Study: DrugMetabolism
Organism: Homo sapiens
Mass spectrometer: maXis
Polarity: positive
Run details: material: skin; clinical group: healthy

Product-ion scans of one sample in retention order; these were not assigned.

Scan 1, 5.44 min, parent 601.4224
186.122 [1.00]; 215.144 [0.57];
244.166 [0.49]; 447.295 [0.47];
389.250 [0.44]; 273.186 [0.44];
117.087 [0.42]; 505.335 [0.40];
157.101 [0.39]; 233.174 [0.29]

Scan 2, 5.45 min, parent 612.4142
612.414 [1.00]; 186.118 [0.02];
244.165 [0.02]; 215.144 [0.02];
283.265 [0.02]; 609.422 [0.02];
609.340 [0.02]; 311.295 [0.02];
175.130 [0.02]; 117.087 [0.01]

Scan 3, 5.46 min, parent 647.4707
647.471 [1.00]; 337.103 [0.08];
645.452 [0.01]; 644.454 [0.01]

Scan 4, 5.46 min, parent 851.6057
851.606 [1.00]; 848.583 [0.09];
849.081 [0.07]; 849.585 [0.05];
850.083 [0.03]; 847.648 [0.02]

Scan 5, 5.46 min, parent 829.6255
173.152 [1.00]; 826.569 [0.63];
115.108 [0.51]; 827.067 [0.47];
231.197 [0.29]; 827.577 [0.28];
117.087 [0.15]; 174.153 [0.09];
175.132 [0.09]; 828.078 [0.09]

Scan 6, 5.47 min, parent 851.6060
851.606 [1.00]; 849.086 [0.06];
849.589 [0.06]; 848.587 [0.05];
850.082 [0.01]; 847.539 [0.01];
849.532 [0.01]; 115.107 [0.01];
847.675 [0.01]; 848.040 [0.01]

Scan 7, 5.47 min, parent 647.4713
647.471 [1.00]; 337.105 [0.16];
645.447 [0.03]; 338.108 [0.02];
644.452 [0.02]; 645.333 [0.01];
309.283 [0.01]; 371.220 [0.01];
322.238 [0.01]; 527.377 [0.01]

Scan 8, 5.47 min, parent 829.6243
173.151 [1.00]; 115.108 [0.73];
826.570 [0.67]; 827.071 [0.63];
827.577 [0.34]; 231.196 [0.24];
828.075 [0.14]; 101.091 [0.11];
117.086 [0.10]; 289.236 [0.10]

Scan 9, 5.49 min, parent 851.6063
851.607 [1.00]; 849.084 [0.12];
848.584 [0.11]; 849.585 [0.08];
848.038 [0.04]; 850.086 [0.03];
847.534 [0.03]; 849.322 [0.01];
335.215 [0.01]; 337.103 [0.01]

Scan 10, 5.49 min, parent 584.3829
584.382 [1.00]; 582.399 [0.04];
133.085 [0.03]; 166.087 [0.03];
581.914 [0.03]; 581.469 [0.03];
177.107 [0.02]; 89.055 [0.02];
299.297 [0.02]; 371.224 [0.02]

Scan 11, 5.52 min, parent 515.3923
515.392 [1.00]; 512.364 [0.11];
513.371 [0.11]; 313.271 [0.01];
89.056 [0.01]; 173.077 [0.01];
513.311 [0.01]; 85.091 [0.01];
511.356 [0.01]; 513.133 [0.01]

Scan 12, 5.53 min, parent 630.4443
186.122 [1.00]; 215.143 [0.74];
117.088 [0.61]; 505.336 [0.61];
244.165 [0.57]; 447.294 [0.54];
273.187 [0.45]; 157.101 [0.40];
389.250 [0.38]; 621.418 [0.34]

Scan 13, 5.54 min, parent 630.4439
186.123 [1.00]; 215.144 [0.77];
244.166 [0.61]; 117.087 [0.58];
447.293 [0.52]; 273.188 [0.49];
389.252 [0.45]; 157.100 [0.39];
175.130 [0.37]; 505.335 [0.37]

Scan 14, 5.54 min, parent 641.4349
641.435 [1.00]; 186.120 [0.02];
244.166 [0.01]; 215.144 [0.01];
638.955 [0.01]; 447.297 [0.01];
639.455 [0.01]; 639.385 [0.01];
273.185 [0.01]; 157.102 [0.01]

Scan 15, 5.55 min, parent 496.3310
496.330 [1.00]; 494.351 [0.02];
133.080 [0.02]; 277.219 [0.02];
127.144 [0.02]; 344.264 [0.02];
493.331 [0.02]; 485.329 [0.02];
364.180 [0.01]; 373.216 [0.01]

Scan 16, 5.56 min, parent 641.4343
641.434 [1.00]; 186.122 [0.02];
215.143 [0.01]; 638.961 [0.01];
157.100 [0.01]; 639.435 [0.01];
505.334 [0.01]; 117.085 [0.01];
630.950 [0.01]; 447.299 [0.01]

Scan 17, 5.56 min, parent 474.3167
474.316 [1.00]; 363.170 [0.09];
455.375 [0.07]; 313.278 [0.07];
419.227 [0.07]; 471.366 [0.05];
307.108 [0.04]; 314.277 [0.04];
251.040 [0.04]; 456.377 [0.04]

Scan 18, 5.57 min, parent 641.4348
641.435 [1.00]; 639.449 [0.02];
244.164 [0.02]; 447.289 [0.01];
215.148 [0.01]; 505.332 [0.01];
389.257 [0.01]; 273.185 [0.01];
233.171 [0.01]; 186.121 [0.01]

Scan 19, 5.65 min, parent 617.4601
617.460 [1.00]; 540.004 [0.02];
615.433 [0.01]; 477.991 [0.01];
475.994 [0.01]; 245.932 [0.01];
558.017 [0.01]; 87.038 [0.01];
285.950 [0.01]; 413.979 [0.01]

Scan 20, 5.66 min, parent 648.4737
337.105 [1.00]; 175.131 [0.78];
233.172 [0.77]; 166.126 [0.72];
108.082 [0.69]; 137.104 [0.59];
117.087 [0.59]; 204.153 [0.44];
157.120 [0.31]; 262.194 [0.24]

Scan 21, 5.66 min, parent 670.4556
670.455 [1.00]; 668.116 [0.02];
667.799 [0.02]; 215.145 [0.02];
667.450 [0.02]; 668.453 [0.02];
668.509 [0.02]; 244.164 [0.02];
667.521 [0.02]; 175.131 [0.01]

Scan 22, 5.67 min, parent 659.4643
186.122 [1.00]; 215.145 [0.63];
389.251 [0.56]; 447.292 [0.54];
117.087 [0.52]; 244.165 [0.51];
157.101 [0.43]; 273.186 [0.41];
175.132 [0.34]; 505.339 [0.33]

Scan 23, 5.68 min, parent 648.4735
337.105 [1.00]; 175.131 [0.84];
108.082 [0.75]; 233.175 [0.62];
137.104 [0.49]; 117.087 [0.48];
166.127 [0.44]; 204.152 [0.40];
157.120 [0.29]; 262.195 [0.22]

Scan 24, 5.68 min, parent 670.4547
670.454 [1.00]; 667.981 [0.03];
186.123 [0.03]; 668.465 [0.02];
667.794 [0.02]; 667.456 [0.02];
667.395 [0.01]; 244.163 [0.01];
447.299 [0.01]; 667.514 [0.01]

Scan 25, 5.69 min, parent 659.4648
186.121 [1.00]; 215.144 [0.55];
244.165 [0.51]; 447.292 [0.37];
117.088 [0.34]; 273.187 [0.32];
175.130 [0.32]; 505.333 [0.29];
389.253 [0.28]; 233.175 [0.27]

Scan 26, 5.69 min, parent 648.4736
337.104 [1.00]; 108.082 [0.73];
233.173 [0.59]; 175.131 [0.58];
117.088 [0.50]; 137.103 [0.42];
204.154 [0.37]; 99.076 [0.27];
157.121 [0.25]; 291.218 [0.23]

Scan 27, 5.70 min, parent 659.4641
215.145 [1.00]; 186.122 [0.91];
244.165 [0.79]; 447.294 [0.52];
389.252 [0.51]; 117.087 [0.51];
273.189 [0.49]; 157.101 [0.46];
505.338 [0.37]; 175.130 [0.35]

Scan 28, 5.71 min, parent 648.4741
337.104 [1.00]; 175.131 [0.70];
108.082 [0.62]; 117.087 [0.56];
233.174 [0.46]; 166.125 [0.44];
204.154 [0.42]; 137.104 [0.39];
115.071 [0.26]; 291.214 [0.23]

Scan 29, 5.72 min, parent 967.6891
967.691 [1.00]; 963.733 [0.01];
966.148 [0.01]; 964.737 [0.01];
965.629 [0.01]; 965.681 [0.01]

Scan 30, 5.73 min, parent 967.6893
967.688 [1.00]; 963.732 [0.02];
965.649 [0.01]; 964.741 [0.01];
175.131 [0.01]; 166.125 [0.01]

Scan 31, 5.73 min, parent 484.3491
173.152 [1.00]; 115.108 [0.89];
81.026 [0.76]; 185.133 [0.39];
174.157 [0.28]; 231.194 [0.27];
117.088 [0.22]; 175.128 [0.22];
214.156 [0.21]; 482.384 [0.18]

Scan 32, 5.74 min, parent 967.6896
967.690 [1.00]; 963.735 [0.02];
964.739 [0.01]; 965.661 [0.01];
175.132 [0.01]; 233.168 [0.01];
965.587 [0.01]; 964.622 [0.01]

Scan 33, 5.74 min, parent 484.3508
81.026 [1.00]; 173.151 [0.99];
115.107 [0.77]; 481.358 [0.39];
117.086 [0.37]; 185.131 [0.15];
355.253 [0.13]; 311.222 [0.13];
481.279 [0.13]; 289.238 [0.12]

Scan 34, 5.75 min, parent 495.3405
495.340 [1.00]; 493.351 [0.05];
493.229 [0.03]; 459.326 [0.02];
173.150 [0.02]; 492.395 [0.02];
195.018 [0.02]; 238.974 [0.02];
240.155 [0.02]; 177.126 [0.01]

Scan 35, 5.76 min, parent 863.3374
863.337 [1.00]; 861.585 [0.08];
860.033 [0.05]; 859.376 [0.05];
859.522 [0.04]; 860.381 [0.03];
860.532 [0.03]; 430.080 [0.02];
861.362 [0.02]; 859.592 [0.02]

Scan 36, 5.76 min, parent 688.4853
186.122 [1.00]; 117.088 [0.60];
273.184 [0.48]; 244.168 [0.46];
447.294 [0.42]; 175.133 [0.40];
685.485 [0.39]; 215.148 [0.36];
686.451 [0.36]; 389.255 [0.32]

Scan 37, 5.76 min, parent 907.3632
907.361 [1.00]; 826.568 [0.14];
827.076 [0.13]; 905.588 [0.11];
904.609 [0.07]; 904.655 [0.06];
441.367 [0.06]; 903.636 [0.06];
903.417 [0.05]; 904.246 [0.05]

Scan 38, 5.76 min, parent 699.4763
699.477 [1.00]; 337.107 [0.05];
697.518 [0.05]; 697.477 [0.04];
311.288 [0.04]; 696.423 [0.04];
244.166 [0.04]; 696.997 [0.03];
273.187 [0.02]; 312.305 [0.02]

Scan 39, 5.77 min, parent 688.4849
447.291 [1.00]; 186.122 [0.92];
215.142 [0.85]; 273.186 [0.78];
175.132 [0.75]; 244.162 [0.74];
389.254 [0.72]; 563.372 [0.61];
505.334 [0.57]; 331.224 [0.53]

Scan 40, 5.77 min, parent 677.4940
365.138 [1.00]; 233.173 [0.51];
337.107 [0.48]; 175.132 [0.44];
108.083 [0.40]; 117.087 [0.38];
137.104 [0.37]; 166.128 [0.28];
204.152 [0.25]; 262.196 [0.22]

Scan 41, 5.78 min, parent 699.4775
699.476 [1.00]; 697.515 [0.04];
311.299 [0.03]; 175.131 [0.02];
695.949 [0.02]; 157.102 [0.02];
696.998 [0.02]; 273.190 [0.02];
505.338 [0.02]; 695.790 [0.02]

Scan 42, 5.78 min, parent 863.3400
863.339 [1.00]; 861.584 [0.29];
269.245 [0.15]; 441.378 [0.12];
859.528 [0.10]; 861.258 [0.08];
401.340 [0.08]; 860.573 [0.08];
133.082 [0.07]; 479.340 [0.07]

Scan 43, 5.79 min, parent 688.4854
186.122 [1.00]; 686.451 [0.72];
117.086 [0.70]; 244.165 [0.65];
686.955 [0.64]; 447.295 [0.60];
215.144 [0.58]; 273.188 [0.57];
157.101 [0.48]; 505.335 [0.46]

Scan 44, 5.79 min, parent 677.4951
108.082 [1.00]; 365.137 [0.83];
233.175 [0.76]; 117.088 [0.71];
175.132 [0.62]; 137.103 [0.60];
204.154 [0.58]; 337.106 [0.44];
166.125 [0.33]; 157.120 [0.32]

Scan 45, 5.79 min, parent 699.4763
699.477 [1.00]; 697.499 [0.03];
696.996 [0.02]; 186.119 [0.02];
117.088 [0.01]; 133.083 [0.01];
244.163 [0.01]; 302.209 [0.01];
696.452 [0.01]; 337.103 [0.01]

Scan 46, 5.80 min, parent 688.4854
686.449 [1.00]; 686.952 [0.74];
186.122 [0.44]; 215.145 [0.32];
117.086 [0.26]; 447.293 [0.25];
244.165 [0.25]; 157.100 [0.22];
273.187 [0.21]; 175.131 [0.20]

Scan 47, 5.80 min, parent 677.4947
108.081 [1.00]; 175.130 [0.90];
365.136 [0.88]; 233.174 [0.88];
137.104 [0.73]; 117.088 [0.66];
166.126 [0.64]; 204.153 [0.61];
337.105 [0.40]; 262.196 [0.35]

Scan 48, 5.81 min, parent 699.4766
699.478 [1.00]; 697.493 [0.02];
696.990 [0.02]; 117.087 [0.02];
175.131 [0.02]; 186.121 [0.01];
621.412 [0.01]; 302.208 [0.01];
389.256 [0.01]; 273.190 [0.01]

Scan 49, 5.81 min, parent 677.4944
175.131 [1.00]; 233.174 [0.71];
108.082 [0.67]; 365.137 [0.65];
117.087 [0.61]; 137.103 [0.57];
204.152 [0.50]; 166.125 [0.36];
115.071 [0.35]; 195.148 [0.28]

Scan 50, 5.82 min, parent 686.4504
686.450 [1.00]; 186.122 [0.55];
447.291 [0.36]; 244.166 [0.35];
215.144 [0.34]; 175.132 [0.30];
273.185 [0.30]; 505.333 [0.29];
117.088 [0.27]; 563.376 [0.25]

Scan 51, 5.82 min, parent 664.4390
664.438 [1.00]; 662.454 [0.07];
175.135 [0.04]; 661.463 [0.04];
360.029 [0.04]; 189.093 [0.03];
117.088 [0.03]; 133.083 [0.02];
177.109 [0.02]; 144.075 [0.02]

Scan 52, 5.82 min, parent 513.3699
173.151 [1.00]; 81.026 [0.76];
185.134 [0.51]; 115.106 [0.45];
214.155 [0.37]; 511.396 [0.36];
117.089 [0.32]; 101.093 [0.18];
513.371 [0.17]; 123.037 [0.14]

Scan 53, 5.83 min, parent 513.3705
115.107 [1.00]; 173.151 [0.77];
81.025 [0.50]; 214.153 [0.47];
185.135 [0.40]; 117.088 [0.32];
231.194 [0.32]; 511.404 [0.16];
289.237 [0.14]; 511.361 [0.14]

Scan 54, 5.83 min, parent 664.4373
664.435 [1.00]; 661.953 [0.05];
662.454 [0.05]; 661.433 [0.03];
189.095 [0.03]; 661.896 [0.02];
661.519 [0.02]; 661.362 [0.02];
81.027 [0.02]; 505.329 [0.02]

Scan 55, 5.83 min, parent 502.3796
117.088 [1.00]; 115.107 [0.42];
175.128 [0.42]; 233.175 [0.33];
173.151 [0.25]; 499.374 [0.18];
176.134 [0.15]; 502.373 [0.14];
99.075 [0.09]; 108.079 [0.08]

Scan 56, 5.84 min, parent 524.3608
524.361 [1.00]; 522.592 [0.04];
115.107 [0.02]; 521.379 [0.01];
81.025 [0.01]; 214.159 [0.01];
173.150 [0.01]; 347.275 [0.01];
522.399 [0.01]; 481.354 [0.01]

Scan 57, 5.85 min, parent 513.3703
173.152 [1.00]; 115.107 [0.70];
81.026 [0.57]; 117.088 [0.45];
231.193 [0.34]; 185.133 [0.34];
214.155 [0.33]; 175.131 [0.18];
233.173 [0.17]; 174.154 [0.16]

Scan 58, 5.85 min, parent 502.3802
117.087 [1.00]; 175.131 [0.53];
115.108 [0.45]; 173.150 [0.41];
233.174 [0.27]; 101.091 [0.17];
118.088 [0.08]; 291.218 [0.07];
115.071 [0.07]; 99.076 [0.06]

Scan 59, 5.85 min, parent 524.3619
524.361 [1.00]; 522.591 [0.02];
522.388 [0.02]; 115.105 [0.01];
173.150 [0.01]; 521.378 [0.01];
185.133 [0.01]; 214.153 [0.01];
239.123 [0.01]; 521.878 [0.01]

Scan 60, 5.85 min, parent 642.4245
642.422 [1.00]; 117.085 [0.14];
639.954 [0.09]; 108.084 [0.07];
640.451 [0.07]; 175.134 [0.06];
137.103 [0.05]; 233.175 [0.04];
133.084 [0.03]; 640.591 [0.03]

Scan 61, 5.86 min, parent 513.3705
173.151 [1.00]; 115.108 [0.90];
81.026 [0.88]; 214.155 [0.65];
185.134 [0.60]; 117.088 [0.41];
231.194 [0.33]; 174.154 [0.20];
243.176 [0.18]; 175.131 [0.17]

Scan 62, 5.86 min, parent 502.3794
117.088 [1.00]; 175.130 [0.52];
115.107 [0.35]; 173.152 [0.27];
233.174 [0.23]; 291.218 [0.08];
115.072 [0.07]; 499.397 [0.06];
439.355 [0.06]; 99.078 [0.05]

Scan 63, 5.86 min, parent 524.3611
524.360 [1.00]; 522.601 [0.02];
115.107 [0.01]; 521.385 [0.01];
231.197 [0.01]; 81.025 [0.01];
522.383 [0.01]; 175.130 [0.01];
439.365 [0.01]; 173.145 [0.01]

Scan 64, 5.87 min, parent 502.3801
117.087 [1.00]; 175.130 [0.46];
115.108 [0.32]; 173.152 [0.31];
233.175 [0.27]; 101.091 [0.12];
118.091 [0.10]; 115.070 [0.09];
407.298 [0.08]; 461.339 [0.07]

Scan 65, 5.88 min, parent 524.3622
524.361 [1.00]; 522.600 [0.06];
173.148 [0.01]; 214.164 [0.01];
81.025 [0.01]; 507.412 [0.01];
522.368 [0.01]; 429.297 [0.01];
522.548 [0.01]; 185.131 [0.01]

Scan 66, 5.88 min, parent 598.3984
598.397 [1.00]; 596.421 [0.04];
177.109 [0.03]; 595.916 [0.03];
596.383 [0.02]; 166.091 [0.02];
596.486 [0.02]; 587.413 [0.02];
595.448 [0.02]; 595.501 [0.02]

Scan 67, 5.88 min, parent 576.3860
576.384 [1.00]; 565.390 [0.04];
337.104 [0.03]; 338.106 [0.03];
574.412 [0.03]; 573.419 [0.02];
279.228 [0.02]; 377.213 [0.02];
277.201 [0.01]; 365.137 [0.01]

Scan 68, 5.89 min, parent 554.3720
554.373 [1.00]; 551.634 [0.26];
552.638 [0.05]; 277.217 [0.04];
550.627 [0.04]; 295.223 [0.03];
551.329 [0.03]; 133.081 [0.03];
543.387 [0.02]; 543.878 [0.02]

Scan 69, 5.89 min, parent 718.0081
117.088 [1.00]; 186.122 [0.98];
175.129 [0.82]; 215.143 [0.73];
715.525 [0.70]; 273.186 [0.61];
447.291 [0.50]; 244.164 [0.44];
99.075 [0.41]; 157.100 [0.40]

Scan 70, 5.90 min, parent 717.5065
186.122 [1.00]; 244.167 [0.81];
215.145 [0.65]; 117.087 [0.55];
157.101 [0.53]; 505.329 [0.49];
175.131 [0.47]; 447.295 [0.43];
715.535 [0.40]; 273.187 [0.39]

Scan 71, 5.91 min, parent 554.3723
554.373 [1.00]; 551.630 [0.44];
552.643 [0.12]; 295.225 [0.12];
277.216 [0.11]; 551.337 [0.07];
144.074 [0.05]; 239.236 [0.04];
155.105 [0.04]; 551.435 [0.04]

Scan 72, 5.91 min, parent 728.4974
728.496 [1.00]; 337.106 [0.46];
725.508 [0.43]; 726.012 [0.41];
726.513 [0.21]; 724.962 [0.12];
338.109 [0.12]; 117.087 [0.07];
108.083 [0.03]; 166.124 [0.03]

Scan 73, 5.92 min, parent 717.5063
186.124 [1.00]; 215.145 [0.86];
117.088 [0.76]; 244.165 [0.75];
389.249 [0.71]; 273.187 [0.65];
157.102 [0.61]; 621.420 [0.60];
175.131 [0.56]; 447.291 [0.52]

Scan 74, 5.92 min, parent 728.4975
728.498 [1.00]; 726.011 [0.30];
725.509 [0.26]; 337.107 [0.15];
726.519 [0.12]; 724.964 [0.05];
157.119 [0.03]; 117.089 [0.03];
175.130 [0.03]; 724.461 [0.02]

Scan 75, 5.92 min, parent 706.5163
175.130 [1.00]; 117.087 [0.96];
137.105 [0.78]; 233.173 [0.72];
108.082 [0.69]; 703.495 [0.66];
365.137 [0.54]; 703.996 [0.53];
291.217 [0.47]; 204.153 [0.43]

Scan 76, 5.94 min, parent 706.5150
175.130 [1.00]; 117.088 [0.86];
703.497 [0.77]; 108.082 [0.73];
233.176 [0.69]; 703.999 [0.57];
204.152 [0.46]; 115.072 [0.44];
137.104 [0.43]; 166.125 [0.32]

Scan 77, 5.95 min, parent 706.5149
703.497 [1.00]; 233.174 [0.95];
175.130 [0.71]; 137.105 [0.68];
117.088 [0.61]; 703.996 [0.55];
108.081 [0.52]; 204.153 [0.49];
166.126 [0.43]; 291.216 [0.39]

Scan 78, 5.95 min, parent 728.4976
728.497 [1.00]; 725.511 [0.27];
726.014 [0.24]; 726.518 [0.12];
117.086 [0.04]; 215.145 [0.03];
724.964 [0.03]; 505.333 [0.02];
175.130 [0.02]; 137.103 [0.02]

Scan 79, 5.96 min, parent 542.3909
173.152 [1.00]; 214.155 [0.83];
185.133 [0.73]; 81.026 [0.59];
115.108 [0.57]; 117.088 [0.56];
231.195 [0.36]; 233.175 [0.22];
243.177 [0.19]; 175.133 [0.16]

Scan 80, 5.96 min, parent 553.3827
553.382 [1.00]; 550.630 [0.36];
551.633 [0.22]; 471.365 [0.07];
298.348 [0.03]; 173.153 [0.02];
550.482 [0.02]; 472.364 [0.02];
214.149 [0.01]; 115.109 [0.01]

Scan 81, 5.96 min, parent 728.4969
728.497 [1.00]; 725.509 [0.48];
726.009 [0.35]; 726.513 [0.20];
108.081 [0.03]; 117.088 [0.03];
273.187 [0.03]; 166.125 [0.03];
186.124 [0.02]; 233.175 [0.02]

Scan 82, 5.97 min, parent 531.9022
117.088 [1.00]; 175.132 [0.69];
115.108 [0.63]; 173.152 [0.33];
233.174 [0.19]; 115.072 [0.13];
99.076 [0.13]; 176.137 [0.12];
291.214 [0.11]; 101.090 [0.11]

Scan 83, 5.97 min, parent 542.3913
173.152 [1.00]; 115.108 [0.79];
81.026 [0.68]; 185.132 [0.65];
214.154 [0.55]; 117.087 [0.41];
231.195 [0.34]; 243.179 [0.22];
175.131 [0.19]; 289.239 [0.11]

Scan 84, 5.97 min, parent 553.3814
553.381 [1.00]; 550.629 [0.15];
551.633 [0.07]; 471.365 [0.03];
173.152 [0.02]; 214.152 [0.01];
115.109 [0.01]; 243.175 [0.01];
550.911 [0.01]; 185.136 [0.01]

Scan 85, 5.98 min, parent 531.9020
117.087 [1.00]; 175.132 [0.39];
173.150 [0.30]; 115.109 [0.30];
233.174 [0.12]; 115.071 [0.08];
291.214 [0.07]; 118.089 [0.06];
101.094 [0.05]; 99.077 [0.05]

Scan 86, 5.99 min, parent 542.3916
173.151 [1.00]; 81.026 [0.61];
115.108 [0.56]; 185.133 [0.56];
214.155 [0.49]; 117.088 [0.38];
231.193 [0.29]; 175.130 [0.17];
429.282 [0.16]; 243.177 [0.15]

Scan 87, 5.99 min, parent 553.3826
553.382 [1.00]; 550.633 [0.10];
551.632 [0.04]; 471.367 [0.04];
173.151 [0.02]; 115.109 [0.01];
214.156 [0.01]; 472.369 [0.01];
185.133 [0.01]; 272.197 [0.01]

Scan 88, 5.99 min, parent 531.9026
117.088 [1.00]; 115.108 [0.44];
175.132 [0.36]; 173.152 [0.31];
233.174 [0.20]; 176.131 [0.10];
99.076 [0.10]; 118.093 [0.09];
101.092 [0.08]; 115.071 [0.08]

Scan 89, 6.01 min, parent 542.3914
173.152 [1.00]; 115.107 [0.77];
81.026 [0.47]; 117.087 [0.44];
185.133 [0.43]; 214.154 [0.41];
231.196 [0.19]; 289.236 [0.12];
243.174 [0.11]; 175.133 [0.10]

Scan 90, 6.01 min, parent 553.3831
553.381 [1.00]; 550.630 [0.18];
471.367 [0.08]; 551.630 [0.06];
472.365 [0.02]; 214.156 [0.02];
243.175 [0.01]; 544.399 [0.01];
173.152 [0.01]; 298.349 [0.01]

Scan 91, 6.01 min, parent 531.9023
117.088 [1.00]; 175.131 [0.61];
115.107 [0.32]; 173.153 [0.31];
233.174 [0.27]; 118.090 [0.12];
101.091 [0.08]; 99.076 [0.07];
234.181 [0.07]; 115.069 [0.06]

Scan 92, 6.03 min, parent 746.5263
744.844 [1.00]; 117.087 [0.36];
273.185 [0.30]; 244.166 [0.29];
186.122 [0.27]; 233.173 [0.27];
215.148 [0.26]; 621.424 [0.20];
175.130 [0.20]; 108.080 [0.16]

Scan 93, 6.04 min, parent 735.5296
733.541 [1.00]; 117.089 [0.29];
233.174 [0.24]; 204.154 [0.23];
108.083 [0.22]; 195.150 [0.21];
166.124 [0.20]; 137.104 [0.18];
496.331 [0.18]; 175.131 [0.17]

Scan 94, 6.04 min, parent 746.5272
744.844 [1.00]; 186.122 [0.52];
117.088 [0.46]; 273.187 [0.44];
215.143 [0.42]; 244.166 [0.35];
447.297 [0.32]; 175.130 [0.30];
302.205 [0.27]; 233.176 [0.21]

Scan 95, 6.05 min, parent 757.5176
757.519 [1.00]; 117.089 [0.06];
755.048 [0.04]; 281.249 [0.04];
755.533 [0.03]; 233.172 [0.03];
753.494 [0.03]; 755.612 [0.02];
282.250 [0.02]; 754.541 [0.02]

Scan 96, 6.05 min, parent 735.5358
175.131 [1.00]; 233.173 [0.55];
204.153 [0.54]; 137.104 [0.49];
262.194 [0.34]; 117.087 [0.30];
733.537 [0.30]; 157.121 [0.30];
291.214 [0.28]; 99.075 [0.24]

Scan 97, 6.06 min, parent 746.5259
215.144 [1.00]; 186.122 [0.91];
744.845 [0.87]; 117.087 [0.53];
273.186 [0.50]; 244.165 [0.49];
175.131 [0.49]; 233.176 [0.36];
157.101 [0.35]; 447.294 [0.33]

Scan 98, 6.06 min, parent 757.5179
757.518 [1.00]; 755.034 [0.05];
117.087 [0.05]; 281.248 [0.04];
186.125 [0.03]; 755.550 [0.03];
754.487 [0.02]; 505.327 [0.02];
233.165 [0.02]; 273.189 [0.02]

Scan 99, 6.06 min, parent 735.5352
233.174 [1.00]; 117.088 [0.91];
175.129 [0.88]; 108.083 [0.59];
137.103 [0.44]; 204.153 [0.44];
262.195 [0.38]; 166.126 [0.31];
291.218 [0.31]; 99.076 [0.28]

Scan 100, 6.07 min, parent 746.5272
744.843 [1.00]; 186.123 [0.96];
244.165 [0.85]; 175.131 [0.76];
273.188 [0.71]; 117.087 [0.63];
215.144 [0.62]; 157.101 [0.54];
563.379 [0.50]; 302.208 [0.47]

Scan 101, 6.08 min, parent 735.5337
175.131 [1.00]; 233.174 [0.94];
117.088 [0.74]; 262.197 [0.58];
108.081 [0.54]; 291.216 [0.45];
115.072 [0.43]; 157.120 [0.40];
137.103 [0.39]; 204.152 [0.27]

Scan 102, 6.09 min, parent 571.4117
173.153 [1.00]; 185.132 [0.86];
214.152 [0.79]; 115.107 [0.62];
81.026 [0.53]; 231.193 [0.43];
117.086 [0.31]; 243.176 [0.27];
369.264 [0.19]; 175.131 [0.18]

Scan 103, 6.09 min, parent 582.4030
582.403 [1.00]; 115.106 [0.02];
579.656 [0.01]; 580.390 [0.01];
173.152 [0.01]; 558.012 [0.01];
214.154 [0.01]; 301.219 [0.01];
81.029 [0.01]; 337.100 [0.01]

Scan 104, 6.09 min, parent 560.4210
117.086 [1.00]; 557.437 [0.98];
175.130 [0.76]; 115.108 [0.39];
558.440 [0.36]; 233.174 [0.33];
173.153 [0.26]; 101.090 [0.13];
174.154 [0.11]; 176.137 [0.11]

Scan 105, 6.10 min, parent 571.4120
173.151 [1.00]; 115.108 [0.78];
214.155 [0.61]; 185.133 [0.57];
81.026 [0.41]; 117.087 [0.40];
243.174 [0.40]; 231.195 [0.33];
233.177 [0.23]; 175.131 [0.22]

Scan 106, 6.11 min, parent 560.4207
117.087 [1.00]; 175.130 [0.46];
115.108 [0.45]; 173.150 [0.25];
233.174 [0.23]; 291.216 [0.13];
176.134 [0.10]; 118.092 [0.08];
174.152 [0.07]; 99.075 [0.06]

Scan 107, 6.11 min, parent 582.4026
582.403 [1.00]; 173.154 [0.01];
185.130 [0.01]; 580.435 [0.01];
115.107 [0.01]; 272.195 [0.01];
243.177 [0.01]; 81.026 [0.01];
571.907 [0.01]; 117.083 [0.01]

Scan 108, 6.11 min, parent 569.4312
173.153 [1.00]; 185.134 [0.89];
81.026 [0.81]; 214.155 [0.76];
115.108 [0.70]; 243.175 [0.46];
117.087 [0.43]; 231.195 [0.41];
445.308 [0.18]; 272.197 [0.18]

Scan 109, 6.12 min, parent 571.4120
173.152 [1.00]; 214.154 [0.79];
115.108 [0.74]; 185.133 [0.72];
117.087 [0.43]; 81.025 [0.41];
231.194 [0.38]; 243.177 [0.36];
175.131 [0.19]; 272.198 [0.18]

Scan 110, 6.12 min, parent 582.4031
582.402 [1.00]; 173.150 [0.02];
115.108 [0.01]; 214.156 [0.01];
185.132 [0.01]; 243.176 [0.01];
579.927 [0.01]; 580.423 [0.01]

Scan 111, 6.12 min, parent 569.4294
173.152 [1.00]; 115.108 [0.76];
214.153 [0.68]; 185.134 [0.54];
81.026 [0.45]; 117.087 [0.36];
243.175 [0.34]; 231.193 [0.26];
175.129 [0.23]; 429.285 [0.18]

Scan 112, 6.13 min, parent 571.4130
173.152 [1.00]; 214.154 [0.84];
115.107 [0.76]; 185.133 [0.67];
81.026 [0.66]; 117.088 [0.40];
231.195 [0.40]; 243.176 [0.24];
175.130 [0.18]; 233.174 [0.16]

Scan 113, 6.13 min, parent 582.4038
582.403 [1.00]; 580.425 [0.01];
173.155 [0.01]; 115.108 [0.01];
214.150 [0.01]; 579.921 [0.01];
243.179 [0.01]

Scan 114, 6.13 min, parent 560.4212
117.087 [1.00]; 115.108 [0.58];
175.132 [0.52]; 173.152 [0.36];
233.175 [0.26]; 101.092 [0.10];
291.216 [0.09]; 115.072 [0.09];
118.091 [0.07]; 99.077 [0.07]

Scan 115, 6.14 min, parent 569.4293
173.151 [1.00]; 115.108 [0.75];
185.132 [0.59]; 214.156 [0.46];
81.026 [0.43]; 117.088 [0.24];
243.175 [0.21]; 231.195 [0.20];
175.133 [0.19]; 233.173 [0.14]

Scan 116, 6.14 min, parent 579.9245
173.151 [1.00]; 214.154 [0.96];
115.107 [0.66]; 243.176 [0.55];
272.199 [0.45]; 81.026 [0.32];
571.921 [0.31]; 295.225 [0.24];
579.923 [0.24]; 231.199 [0.24]

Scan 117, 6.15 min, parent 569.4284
173.152 [1.00]; 185.133 [0.73];
214.154 [0.69]; 115.107 [0.68];
81.026 [0.51]; 117.087 [0.39];
231.195 [0.38]; 243.177 [0.37];
233.173 [0.20]; 175.132 [0.18]

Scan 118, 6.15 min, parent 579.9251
173.152 [1.00]; 115.107 [0.64];
214.153 [0.62]; 243.174 [0.60];
579.932 [0.40]; 272.199 [0.37];
81.027 [0.29]; 117.088 [0.26];
185.134 [0.26]; 231.196 [0.17]
